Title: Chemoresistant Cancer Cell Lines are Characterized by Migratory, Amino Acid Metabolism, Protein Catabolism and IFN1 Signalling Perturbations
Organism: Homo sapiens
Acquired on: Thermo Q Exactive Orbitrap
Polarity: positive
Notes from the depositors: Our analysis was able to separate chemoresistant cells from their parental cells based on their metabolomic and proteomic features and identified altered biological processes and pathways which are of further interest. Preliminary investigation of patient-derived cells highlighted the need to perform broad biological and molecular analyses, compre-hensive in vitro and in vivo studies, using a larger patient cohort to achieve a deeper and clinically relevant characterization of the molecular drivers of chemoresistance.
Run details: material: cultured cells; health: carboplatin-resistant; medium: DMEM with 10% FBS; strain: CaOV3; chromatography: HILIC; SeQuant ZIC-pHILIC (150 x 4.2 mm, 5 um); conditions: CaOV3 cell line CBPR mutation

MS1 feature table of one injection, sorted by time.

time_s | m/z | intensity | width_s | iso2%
201 | 840.642 | 1.8e6 | 23 | -
201 | 595.639 | 1.5e6 | 10 | -
201 | 424.363 | 1.0e6 | 8 | -
202 | 87.512 | 3.1e6 | 16 | -
202 | 692.557 | 2.5e6 | 27 | -
202 | 787.527 | 1.3e6 | 14 | -
202 | 320.316 | 1.2e6 | 9 | -
202 | 90.290 | 1.1e6 | 44 | -
203 | 675.543 | 5.4e6 | 27 | -
203 | 742.575 | 4.3e6 | 34 | -
203 | 422.348 | 3.7e6 | 29 | -
203 | 391.325 | 2.5e6 | 19 | -
203 | 767.579 | 1.9e6 | 17 | -
203 | 421.317 | 1.7e6 | 40 | -
203 | 729.588 | 1.5e6 | 24 | -
203 | 408.369 | 1.1e6 | 9 | -
204 | 690.542 | 3.7e6 | 28 | -
204 | 769.537 | 3.2e6 | 14 | -
204 | 355.284 | 3.1e6 | 19 | -
204 | 1053.870 | 2.8e6 | 60 | -
204 | 510.452 | 2.7e6 | 36 | -
204 | 798.632 | 2.6e6 | 45 | -
204 | 839.632 | 2.6e6 | 17 | -
204 | 679.570 | 2.4e6 | 22 | -
204 | 748.542 | 2.0e6 | 8 | -
204 | 817.589 | 1.2e6 | 9 | -
204 | 506.420 | 1.2e6 | 16 | -
204 | 92.059 | 1.0e6 | 20 | -
205 | 763.594 | 4.0e6 | 33 | -
205 | 373.295 | 3.4e6 | 25 | -
205 | 508.436 | 1.8e6 | 18 | -
205 | 652.541 | 1.2e6 | 6 | -
205 | 614.571 | 3.4e6 | 40 | -
205 | 167.034 | 2.2e6 | 12 | -
205 | 483.424 | 2.0e6 | 42 | -
206 | 720.585 | 3.2e6 | 14 | -
206 | 748.609 | 2.3e6 | 25 | -
206 | 773.579 | 1.8e6 | 11 | -
206 | 357.300 | 1.7e6 | 21 | -
206 | 269.211 | 1.5e6 | 23 | -
